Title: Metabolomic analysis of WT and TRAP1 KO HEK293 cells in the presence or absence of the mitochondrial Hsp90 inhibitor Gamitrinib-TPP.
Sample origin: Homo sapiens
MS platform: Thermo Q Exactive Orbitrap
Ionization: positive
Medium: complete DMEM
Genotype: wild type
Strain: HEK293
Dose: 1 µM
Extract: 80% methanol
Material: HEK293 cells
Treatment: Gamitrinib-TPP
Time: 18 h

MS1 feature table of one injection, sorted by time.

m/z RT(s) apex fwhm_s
440.054 261 2.9e4 20
195.081 261 2.2e4 22
456.986 261 2.0e4 28
213.160 261 1.8e4 93
85.040 261 1.7e4 93
274.055 261 1.5e4 18
214.088 263 2.0e5 21
283.122 263 1.9e5 25
171.078 263 5.6e4 21
420.332 263 1.7e4 203
355.063 264 4.1e4 22
415.001 264 3.7e4 24
192.063 264 3.0e4 21
284.331 264 1.4e4 164
208.064 265 7.8e4 32
193.097 265 2.6e4 22
170.074 267 9.0e4 25
484.004 267 1.6e4 24
123.941 268 2.6e4 260
161.019 273 3.8e4 19
139.061 273 1.9e4 221
142.072 273 1.7e4 147
129.041 273 1.6e4 39
150.055 275 1.1e5 21
188.128 275 3.3e4 45
190.053 276 2.1e4 30
225.135 277 4.0e4 190
268.118 277 1.4e4 24
212.059 285 2.8e4 19
153.063 285 1.5e4 151
247.167 287 2.5e5 210
162.058 291 2.7e4 24
374.171 293 1.7e4 79
86.024 297 4.6e4 250
217.986 300 2.4e4 20
268.152 301 2.2e4 27
365.921 301 2.0e4 288
206.118 301 1.8e4 20
118.123 303 2.2e4 31
180.102 306 2.9e4 31
88.087 310 1.5e4 83
215.970 312 2.4e4 19
244.154 314 3.4e4 22
240.102 316 5.4e4 20
176.092 316 1.5e4 32
174.055 320 2.1e4 16
150.113 322 9.4e4 16
236.033 323 6.8e4 17
251.077 327 2.9e4 19
254.136 331 1.3e5 16
268.104 332 4.4e4 19
182.190 332 2.0e4 77
233.152 334 3.5e4 16
173.081 334 2.2e4 15
232.170 335 2.6e4 21
85.028 335 2.0e4 17
380.868 335 1.7e4 128
255.140 335 1.7e4 17
186.912 335 1.6e4 99
232.164 336 4.2e4 19
134.118 336 1.6e4 21
137.059 340 3.2e4 16
251.185 343 1.5e4 234
162.076 346 1.9e4 12
123.092 347 6.4e4 27
148.043 351 2.9e4 15
114.061 351 2.1e4 12
229.155 352 2.1e4 22
114.062 355 4.1e4 11
210.134 355 1.6e4 17
158.030 357 1.6e4 13
173.114 358 2.6e4 16
215.077 358 1.5e4 148
152.022 359 9.1e4 16
115.063 359 7.4e4 15
166.072 359 6.9e4 20
177.075 359 5.3e4 17
172.119 359 2.6e4 17
444.894 359 2.3e4 122
86.071 359 1.7e4 13
598.263 365 1.1e5 25
115.087 367 4.1e4 51
267.109 367 3.8e4 17
197.128 367 3.0e4 16
323.909 369 2.0e4 100
139.050 371 1.1e5 19
599.270 375 1.0e5 31
175.045 375 2.5e4 17
184.133 375 1.4e4 288
304.899 377 2.6e4 95
256.094 377 2.2e4 14
225.029 377 1.6e4 90
322.910 378 9.6e4 135
85.028 378 4.0e4 14
242.113 378 4.0e4 17
216.072 378 2.1e4 17
219.136 379 6.7e4 12
204.994 379 2.6e4 120
288.030 379 2.5e4 48
197.027 379 2.1e4 16
232.049 379 1.9e4 16
213.931 379 1.6e4 100
240.120 380 2.6e5 14
233.113 380 2.0e5 14
189.073 380 5.3e4 13
159.065 380 4.9e4 16
607.268 380 1.8e4 36
316.080 380 1.6e4 109
164.143 380 1.6e4 282
226.988 382 3.0e4 60
160.901 382 2.6e4 99
180.099 382 2.0e4 13
250.949 382 1.6e4 92
174.128 382 1.4e4 289
189.123 383 3.3e4 17
278.955 383 1.9e4 48
296.918 383 1.6e4 60
168.946 384 9.0e4 101
152.071 384 4.0e4 27
304.008 384 2.9e4 62
146.926 384 1.7e4 111
150.128 384 1.7e4 68
271.075 384 1.5e4 12
607.770 386 1.9e4 37
230.231 386 1.9e4 153
344.892 386 1.8e4 63
229.962 386 1.7e4 68
146.118 387 5.8e4 19
338.884 387 2.5e4 116
215.139 388 3.7e4 16
184.920 388 3.6e4 96
241.155 388 3.3e4 28
225.034 391 6.0e4 19
203.062 391 1.7e4 12
241.011 391 1.5e4 17
184.057 392 7.5e4 20
229.155 392 5.4e4 15
200.034 392 4.7e4 19
241.060 392 3.1e4 17
321.914 392 2.6e4 103
234.918 394 3.6e4 88
200.128 394 2.1e4 47
278.903 394 2.0e4 87
231.084 394 2.0e4 74
247.004 395 2.0e5 74
144.927 395 1.9e5 138
225.083 395 4.3e4 20
223.009 395 2.0e4 79
141.091 395 1.9e4 103
244.933 396 3.5e4 150
189.970 398 3.2e4 122
470.213 398 1.7e4 13
250.892 398 1.4e4 94
208.025 399 2.9e4 79
352.968 399 1.5e4 81
208.002 400 2.0e4 16
329.007 402 7.2e4 73
302.974 402 2.4e4 52
344.983 402 2.2e4 53
238.012 403 5.5e4 16
286.996 403 2.9e4 80
147.959 403 2.3e4 143
228.098 404 4.0e4 19
217.105 404 1.6e4 36
112.051 406 5.8e4 25
180.102 406 5.1e4 19
103.131 406 1.5e4 183
250.080 406 1.4e4 13
178.086 407 2.0e5 16
262.982 407 9.2e4 68
179.994 407 3.0e4 94
264.108 407 2.9e4 17
210.957 407 2.5e4 57
270.965 407 2.0e4 47
286.943 407 1.7e4 59
199.001 410 4.4e4 212
220.971 410 2.6e4 101
152.071 413 4.2e4 8
207.028 413 2.0e4 43
144.102 415 1.8e5 19
353.064 415 2.6e4 15
270.006 415 1.8e4 13
316.014 416 4.4e4 18
434.065 416 2.7e4 16
169.097 416 2.2e4 94
166.065 416 2.2e4 14
200.997 416 1.8e4 81
250.178 416 1.5e4 18
260.160 416 1.5e4 13
292.053 418 1.5e5 18
368.039 418 5.4e4 16
266.016 418 3.1e4 18
79.054 418 1.6e4 9
286.036 419 7.6e4 16
264.054 419 7.5e4 16
327.063 419 7.1e4 16
268.009 419 6.9e4 16
457.119 419 6.0e4 13
103.054 419 5.9e4 8
233.113 419 4.8e4 15
189.123 419 4.3e4 13
308.027 419 2.9e4 16
482.088 419 2.8e4 13
435.138 419 2.3e4 11
531.996 419 2.2e4 10
326.028 419 2.2e4 11
127.075 419 1.7e4 46
509.971 419 1.7e4 14
183.113 419 1.6e4 24
397.111 420 2.7e5 13
190.086 420 2.6e5 13
167.084 420 1.8e5 14
131.049 420 1.7e5 15
149.060 420 1.7e5 14
311.085 420 1.7e5 15
144.081 420 1.1e5 14
352.062 420 9.4e4 16
295.028 420 8.8e4 16
369.112 420 6.4e4 13
413.155 420 5.8e4 11
562.176 420 5.3e4 13
584.172 420 5.3e4 10
248.077 420 4.5e4 15
286.086 420 4.4e4 16
473.097 420 4.1e4 14
77.038 420 3.4e4 15
432.120 420 2.2e4 11
539.123 420 2.0e4 10
421.137 420 1.7e4 13
289.103 421 2.0e5 15
226.024 421 1.9e5 15
250.043 421 9.1e4 16
251.077 421 8.5e4 13
270.058 421 8.1e4 16
416.143 421 7.5e4 11
118.065 421 6.9e4 18
518.214 421 6.6e4 10
207.081 421 5.6e4 53
305.081 421 5.1e4 13
394.161 421 4.7e4 13
578.154 421 4.6e4 11
413.085 421 4.3e4 14
148.076 421 3.4e4 15
534.191 421 3.0e4 8
172.097 421 2.7e4 23
437.103 421 2.6e4 13
556.173 421 2.6e4 10
285.052 421 2.1e4 11
455.070 421 2.1e4 13
181.015 421 2.0e4 20
245.060 421 1.9e4 15
104.062 421 1.9e4 9
186.168 421 1.9e4 54
153.139 421 1.8e4 30
213.159 421 1.7e4 16
185.092 421 1.5e4 25
139.098 423 1.2e5 19
150.077 423 9.6e4 16
540.196 423 6.7e4 10
410.138 423 5.3e4 11
160.097 423 4.8e4 19
152.070 423 4.3e4 5
76.076 423 3.9e4 18
172.075 423 3.1e4 15
91.054 423 3.0e4 15
487.989 423 2.9e4 18
311.001 423 2.8e4 10
188.068 423 2.5e4 11
164.107 423 2.1e4 85
330.037 423 1.8e4 13
208.081 423 1.8e4 32
211.053 424 1.6e5 16
391.094 424 8.6e4 13
258.170 424 5.8e4 94
398.114 424 5.1e4 13
107.049 424 3.3e4 14
481.093 424 3.1e4 13
245.150 424 2.5e4 16
120.076 424 2.1e4 10
153.102 424 1.8e4 64
142.948 424 1.6e4 59
218.034 424 1.5e4 64
174.160 425 2.6e4 25
243.170 425 2.6e4 8
479.114 425 2.5e4 14
134.060 425 2.3e4 39
150.055 425 1.6e4 10
148.097 426 1.1e5 15
148.043 426 8.7e4 12
172.116 426 5.9e4 103
191.049 426 4.0e4 9
484.229 426 3.2e4 6
506.211 426 2.8e4 6
332.045 426 2.1e4 20
154.061 426 2.1e4 71
140.057 426 2.0e4 28
105.074 426 1.7e4 16
153.091 426 1.6e4 12
133.099 428 1.4e5 5
152.071 428 5.0e4 19
237.087 428 3.7e4 13
177.991 428 3.4e4 11
376.154 428 3.2e4 10
528.193 428 2.7e4 7
154.086 428 2.5e4 46
544.170 428 2.0e4 5
209.078 428 1.9e4 72
401.153 428 1.8e4 9
79.029 429 1.9e5 222
134.027 429 8.1e4 15
379.171 429 3.3e4 10
233.149 429 3.2e4 10
157.134 429 3.0e4 45
423.135 429 3.0e4 6
370.154 429 3.0e4 15
335.127 429 2.6e4 10
109.076 429 2.3e4 9
112.087 429 2.0e4 181
128.082 429 1.5e4 21
166.117 429 1.5e4 7
363.126 430 8.9e4 11
494.208 430 4.9e4 7
357.109 430 3.9e4 10
382.159 430 3.9e4 10
164.071 430 3.5e4 24
360.177 430 3.3e4 11
439.112 430 3.3e4 7
85.028 430 2.9e4 9
398.136 430 2.8e4 7
510.186 430 2.2e4 6
222.112 430 1.8e4 12
182.048 430 1.7e4 10
122.060 430 1.5e4 6
132.094 431 1.4e5 11
129.102 431 6.3e4 27
450.245 431 4.4e4 7
244.932 431 3.5e4 11
472.226 431 3.0e4 11
147.113 431 2.2e4 14
160.108 431 2.2e4 9
200.176 433 2.4e5 17
192.040 433 8.5e4 15
79.990 433 6.3e4 29
175.119 433 5.2e4 24
405.128 433 4.9e4 12
279.098 433 4.1e4 16
115.050 433 2.8e4 15
103.131 433 2.1e4 27
182.026 433 2.0e4 139
131.118 433 1.9e4 14
216.058 434 1.2e5 39
106.086 434 1.2e5 16
204.110 434 7.7e4 15
256.120 434 5.5e4 15
599.271 434 4.5e4 5
293.128 434 3.7e4 10
361.164 434 3.2e4 7
454.005 434 2.7e4 7
542.227 434 2.6e4 11
133.099 435 2.7e5 12
329.142 435 1.4e5 14
345.187 435 1.0e5 12
348.174 435 9.7e4 11
416.260 435 9.6e4 11
364.152 435 9.3e4 10
438.242 435 7.6e4 10
460.224 435 7.3e4 11
326.192 435 6.9e4 12
261.043 435 5.4e4 14
162.076 435 5.0e4 11
215.139 435 3.8e4 32
369.134 435 2.7e4 7
432.238 435 2.7e4 10
277.151 435 2.3e4 11
367.169 436 4.8e4 12
118.081 436 3.5e4 16
138.049 436 3.0e4 26
131.090 436 3.0e4 17
174.112 436 2.7e4 42
145.050 436 2.6e4 16
75.031 436 2.6e4 14
383.146 436 2.2e4 7
258.074 438 1.2e5 9
342.170 438 1.2e5 11
205.121 438 9.0e4 15
217.092 438 7.4e4 14
85.028 438 5.8e4 12
257.116 438 5.2e4 15
346.073 438 4.9e4 11
250.051 438 4.7e4 25
164.067 438 4.0e4 59
232.032 438 3.4e4 5
194.085 438 3.3e4 31
476.201 438 2.7e4 6
529.091 438 2.0e4 7
307.044 439 1.9e5 11
373.182 439 8.7e4 11
184.097 439 7.1e4 12
411.142 439 3.7e4 11
167.031 439 3.7e4 12
